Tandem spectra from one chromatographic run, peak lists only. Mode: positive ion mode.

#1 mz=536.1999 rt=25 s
334.1641:100 335.1655:33 332.1449:19 178.9468:19 336.1788:16 460.1999:13 458.1835:8 459.1808:5 414.1938:5 333.1727:4

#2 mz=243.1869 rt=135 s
102.0915:100 202.1105:96 123.1178:38 145.0513:37 193.1402:29 162.0782:11 203.1151:10 103.0960:8 143.0955:8 128.1070:7

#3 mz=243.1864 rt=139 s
202.1096:100 102.0917:77 145.0509:31 123.1178:25 193.1405:18 162.0768:9 150.9517:7 124.1218:6 203.1134:6 166.9250:5

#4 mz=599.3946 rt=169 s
599.3972:100 184.1725:17 298.2057:15 216.1254:12 385.2729:7 499.3090:3 123.1190:3 117.0906:3 102.0918:2 443.8356:2

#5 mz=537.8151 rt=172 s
334.1638:100 335.1666:24 336.1794:24 178.9476:16 458.1800:16 460.1951:13 379.8533:12 414.1928:8 459.7968:6 462.2120:5

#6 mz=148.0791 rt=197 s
103.0548:100 131.0502:63 134.9214:18 104.0578:15 116.9103:13 136.9189:10 105.0707:8 118.9065:7 132.0531:7 137.9202:5

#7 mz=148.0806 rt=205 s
103.0548:100 131.0505:69 134.9213:15 104.0570:15 116.9088:12 136.9189:11 132.0532:10 118.9071:6 148.0766:4 138.9161:4

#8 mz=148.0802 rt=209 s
103.0546:100 131.0505:70 116.9110:13 134.9200:13 104.0587:13 136.9177:10 132.0556:6 148.0771:6 118.9069:5 105.0701:5

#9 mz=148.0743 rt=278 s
103.0549:100 131.0503:55 104.0589:11 132.0537:9 134.9217:7 116.9109:5 105.0715:5 136.9191:3 102.0481:2

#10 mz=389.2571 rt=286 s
389.2570:100 230.9688:16 228.9678:13 152.9534:12 309.9158:12 232.9098:10 230.9102:9 310.9225:7 308.9285:6 150.9514:6

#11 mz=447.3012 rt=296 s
447.2990:100 149.0251:80 141.1646:10 167.0381:8 150.0278:5

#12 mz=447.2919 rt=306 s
447.2968:100 149.0248:82 141.1654:9 167.0322:7 150.0268:6 445.2801:4

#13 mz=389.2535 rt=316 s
389.2553:100 228.9678:16 387.2408:14 230.9653:12 230.9106:11 229.9711:11 232.9133:10 309.9174:8 310.9223:7 149.0238:7

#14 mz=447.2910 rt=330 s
149.0250:100 141.1659:18 150.0291:12 167.0378:7 445.2895:7

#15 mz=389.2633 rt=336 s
309.9129:100 230.9669:89 232.9058:69 387.2362:65 150.9509:60 149.0251:60 228.9681:49 327.9276:41 308.9229:36 199.9438:35

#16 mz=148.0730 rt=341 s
103.0546:100 131.0502:50 104.0578:12 132.0540:10 105.0693:4 134.9203:3 102.0462:2

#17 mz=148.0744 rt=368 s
103.0547:100 131.0500:51 104.0577:12 132.0538:10 134.9200:4 123.9910:3 105.0706:3 99.0122:3

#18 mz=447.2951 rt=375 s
447.2991:100 149.0254:61 445.2834:7 150.0300:7 141.1644:3

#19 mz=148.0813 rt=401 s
103.0549:100 131.0504:71 132.0544:16 104.0579:8 105.0709:4 148.0779:4 102.0473:3 116.9092:3 106.0721:2

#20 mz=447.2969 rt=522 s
447.2975:100 149.0250:63 150.0302:6 141.1657:5

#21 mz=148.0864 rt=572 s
103.0549:100 131.0508:54 104.0583:12 132.0545:12 105.0706:7 134.9210:4 102.0466:3

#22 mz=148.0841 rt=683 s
103.0550:100 131.0505:72 104.0584:19 132.0555:12 134.9218:4 105.0718:4

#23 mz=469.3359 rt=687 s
469.3354:100 329.1783:11

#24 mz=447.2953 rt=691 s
447.2986:100 149.0252:40 141.1673:7 445.2804:5

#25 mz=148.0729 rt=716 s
103.0548:100 131.0506:55 132.0539:13 104.0594:9 105.0708:6 134.9205:5 148.0760:4

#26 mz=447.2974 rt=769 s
447.2981:100 149.0250:34 445.2823:7

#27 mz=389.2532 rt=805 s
389.2553:100 387.2418:10

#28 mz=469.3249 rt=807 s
329.1797:100

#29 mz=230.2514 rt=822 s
230.2516:100 212.2406:16

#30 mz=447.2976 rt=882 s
447.2990:100 149.0257:38 393.0921:13 445.2814:6 254.9470:5 337.0307:4

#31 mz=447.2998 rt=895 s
447.2963:100 149.0260:38 393.0880:9 254.9470:5 445.2847:4 150.0292:3

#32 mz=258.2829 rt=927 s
258.2822:100 240.2697:14 134.9570:6 241.2755:4 178.9475:2 136.9561:2

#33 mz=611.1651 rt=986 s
611.1632:100 555.1013:41 423.0056:17 556.1027:6

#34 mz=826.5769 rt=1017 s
826.5737:100 379.1556:18 313.2764:4

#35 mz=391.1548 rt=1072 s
391.1571:100 389.2544:35 149.0238:4 271.1010:2

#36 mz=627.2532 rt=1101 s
627.2529:100 609.2420:32 610.2460:13 549.2214:5 577.2194:3

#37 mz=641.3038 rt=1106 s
641.3052:100 640.2983:12

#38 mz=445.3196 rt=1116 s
445.3188:100 149.0244:11

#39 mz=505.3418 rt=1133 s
505.3394:100 195.0067:12

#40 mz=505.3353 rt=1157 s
505.3387:100 503.3232:10 195.0060:5

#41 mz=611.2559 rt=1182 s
611.2557:100 551.2344:56 552.2388:17 609.2731:14 553.2386:5 463.1836:3

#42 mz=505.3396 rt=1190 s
505.3404:100 195.0070:11

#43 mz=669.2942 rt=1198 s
669.2983:100 623.2894:4

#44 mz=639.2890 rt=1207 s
639.2879:100 579.2664:5 621.2751:3 551.2524:2 622.2734:2 623.2461:2 157.1269:2

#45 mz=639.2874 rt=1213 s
639.2875:100 637.2733:9 637.3980:8 623.2556:8

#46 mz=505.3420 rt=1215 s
505.3411:100 195.0062:7 503.3203:4 176.9931:4

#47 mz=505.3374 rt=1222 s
505.3410:100 195.0077:8 503.3285:6 313.2740:5

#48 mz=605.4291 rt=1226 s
605.4310:100 603.4138:27

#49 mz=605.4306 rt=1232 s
605.4291:100 603.4140:25

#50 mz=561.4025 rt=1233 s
561.4030:100

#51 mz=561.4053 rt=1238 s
561.4043:100

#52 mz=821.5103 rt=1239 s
821.5097:100 695.4083:8 819.5329:6 678.4012:6 594.3132:4 184.0753:3 803.5031:3 679.4020:3 677.3959:3 696.4104:2

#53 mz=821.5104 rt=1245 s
821.5089:100 695.3992:6 678.3994:6 594.3069:5 677.3949:4 804.5105:3 696.4031:3 803.5022:2 679.4034:2 184.0773:2

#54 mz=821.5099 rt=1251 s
821.5096:100 719.4069:15 720.4095:5 695.4030:3 803.5085:2 184.0770:2 804.4984:2 678.3980:1 707.3974:1 696.4055:1

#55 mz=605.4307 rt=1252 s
605.4305:100 603.4118:20 329.2117:6 582.7064:4

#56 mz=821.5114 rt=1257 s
821.5103:100 719.4048:20 720.4057:8 184.0746:3 803.4962:2 819.5276:2 695.3997:1 736.4195:1 804.5054:1 607.3072:1

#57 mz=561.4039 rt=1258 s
561.4034:100

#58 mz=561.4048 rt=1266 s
561.4025:100 560.3874:5

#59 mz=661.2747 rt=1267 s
661.2698:100 521.4654:4

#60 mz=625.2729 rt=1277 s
625.2703:100 623.2949:13 565.2484:2

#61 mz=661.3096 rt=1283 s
661.3103:100 643.2599:1

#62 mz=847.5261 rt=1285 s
847.5297:100 829.5114:22 759.4347:20 801.4953:12 721.4351:11 761.4606:10 720.4514:10 827.5742:9 802.4820:9 830.5236:9

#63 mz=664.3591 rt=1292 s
664.3565:100 662.4587:43 662.2679:23 521.4676:22 522.4634:22 593.3209:19

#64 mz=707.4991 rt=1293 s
707.4995:100 705.4847:12 597.5295:6

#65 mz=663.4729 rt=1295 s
663.4714:100 661.4553:30 661.3054:3 661.2672:3

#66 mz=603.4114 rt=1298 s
603.4175:100 601.4547:14 275.2072:7 311.2712:7 273.1872:6 583.4380:5

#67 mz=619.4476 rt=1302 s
619.4444:100

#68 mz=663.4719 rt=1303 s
663.4728:100 661.4559:32 521.4653:4 643.2792:4 601.2459:4 647.4655:4

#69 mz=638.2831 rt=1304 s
605.2802:100 606.2891:80 579.2649:23 622.2828:15 607.2929:15 580.2635:7 636.4290:5 638.2831:5 157.1261:4

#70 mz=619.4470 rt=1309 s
619.4455:100 617.4177:2

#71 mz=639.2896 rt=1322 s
606.2902:100 605.2826:94 607.2897:34 579.2676:32 639.2887:20 546.2735:16 565.2521:13 580.2709:11 369.1882:11 593.2430:10

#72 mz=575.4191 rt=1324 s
575.4201:100 109.1021:3

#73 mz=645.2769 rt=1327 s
645.2755:100 627.2601:11 628.2645:4 605.2833:2

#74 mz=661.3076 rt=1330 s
661.3058:100 631.2627:23 587.2305:21 565.2530:15 619.2969:15 591.3070:14 659.4763:13

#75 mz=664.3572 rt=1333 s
664.3566:100 662.4612:6 619.3004:5 620.2996:3 592.3157:2 591.3091:2 632.3243:2 503.3832:1 593.3176:1

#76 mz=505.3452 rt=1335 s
505.3401:100 503.3268:5 109.1021:2 459.3523:2 149.1350:2 239.2426:2

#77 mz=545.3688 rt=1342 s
545.3720:100

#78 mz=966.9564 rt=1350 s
659.2939:100 637.3135:92 660.2966:36 638.3145:30 581.2477:20 661.2929:8 582.2542:7 639.3126:5 701.3289:3 700.3184:3

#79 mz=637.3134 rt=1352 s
581.2496:100 637.3129:80 582.2534:29 525.1879:11 393.0905:5 583.2558:4 526.1902:4

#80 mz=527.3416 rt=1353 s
193.1227:100 237.1130:48 194.1262:13 238.1156:6 527.3430:3 235.0974:3

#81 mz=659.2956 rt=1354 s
659.2941:100 659.4416:3

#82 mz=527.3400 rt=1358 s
193.1227:100 237.1128:54 194.1256:15 235.1001:10 238.1168:9 483.3483:4 236.1026:3 327.2049:3

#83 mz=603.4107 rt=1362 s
603.4142:100 313.2733:5 587.4666:4 275.2076:4

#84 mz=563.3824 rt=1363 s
563.3831:100 561.3998:11

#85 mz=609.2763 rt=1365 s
609.2775:100 607.4131:6 591.2736:6 333.2061:5

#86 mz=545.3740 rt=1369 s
545.3715:100 191.1037:4 543.3590:3 253.1066:3

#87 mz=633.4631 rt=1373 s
633.4603:100 633.3787:4

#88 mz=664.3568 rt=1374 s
664.3563:100 662.4623:8 619.2980:6 591.3028:4 620.2927:3 592.3075:2 632.3383:2

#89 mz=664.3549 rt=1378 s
664.3577:100 662.4642:19 619.2976:6 587.2708:3

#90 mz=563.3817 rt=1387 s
563.3841:100 561.2433:11 561.4020:10

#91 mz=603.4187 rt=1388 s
603.4135:100 561.2419:4

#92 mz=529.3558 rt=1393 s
193.1229:100 237.1123:66 194.1256:11 238.1130:9 191.1061:9 221.1179:9 219.1018:6 235.0973:5 301.1812:4 527.4344:3

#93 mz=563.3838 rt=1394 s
563.3832:100 561.4003:11

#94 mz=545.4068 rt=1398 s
545.4025:100 543.3641:3 235.0957:3 191.1096:2

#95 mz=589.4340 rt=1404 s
589.4362:100 587.4476:4

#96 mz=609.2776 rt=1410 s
609.2781:100 333.2103:2 549.2585:2 548.2437:1 607.2612:1

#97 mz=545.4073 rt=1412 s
545.4013:100 253.1087:8 191.1066:8 235.0946:3

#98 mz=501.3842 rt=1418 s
501.3822:100 117.0932:7 175.1360:4 211.0964:4 235.1008:3

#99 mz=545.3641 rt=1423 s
545.3721:100 191.1079:12 253.1094:7 192.1051:1 543.3624:1 254.1148:1

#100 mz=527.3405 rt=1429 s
237.1129:100 219.1020:18 238.1167:12 527.3413:5 327.2055:3 313.2182:3 193.1222:3 220.1082:3 117.0931:3 175.1331:2

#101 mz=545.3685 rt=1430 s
545.3720:100 281.1403:19 191.1092:3 543.3845:2

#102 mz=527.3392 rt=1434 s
237.1129:100 219.1012:18 238.1154:9 527.3374:5 235.1021:3 193.1236:3 117.0916:2 313.2191:2

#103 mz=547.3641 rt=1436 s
545.3721:100 281.1406:25 282.1427:4

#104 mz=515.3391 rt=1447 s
225.1131:100 313.2192:10 226.1158:10 515.3383:6 223.0964:4 314.2236:2

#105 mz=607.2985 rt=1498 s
607.2960:100 547.2734:5

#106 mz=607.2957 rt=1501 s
607.2980:100 547.2699:3 519.2470:2 459.2258:1

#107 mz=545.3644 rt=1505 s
545.3716:100 544.3621:3

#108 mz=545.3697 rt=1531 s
545.3715:100

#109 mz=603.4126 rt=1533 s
603.4151:100

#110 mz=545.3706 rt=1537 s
545.3720:100

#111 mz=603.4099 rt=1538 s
603.4147:100

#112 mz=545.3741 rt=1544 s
545.3718:100

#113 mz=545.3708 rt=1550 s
545.3723:100 543.4372:2

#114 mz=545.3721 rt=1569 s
545.3719:100 543.3555:2

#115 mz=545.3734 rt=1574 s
545.3718:100

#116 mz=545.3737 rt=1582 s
545.3716:100 503.3263:2

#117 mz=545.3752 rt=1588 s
545.3719:100 543.3577:1

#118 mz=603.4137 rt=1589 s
603.4141:100

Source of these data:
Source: Desmonostoc sp.
Instrument: impact
Preparation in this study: Cyanobacterial extracts fractionated by activity-guided chromatography; bioactive fractions analysed by LC-HRMS/MS (Bruker impact QTOF) and GNPS dereplication.
Fraction: BB5
Strain: Cc2 (strain 142)
Title: Fractionation of strain 142 and 5
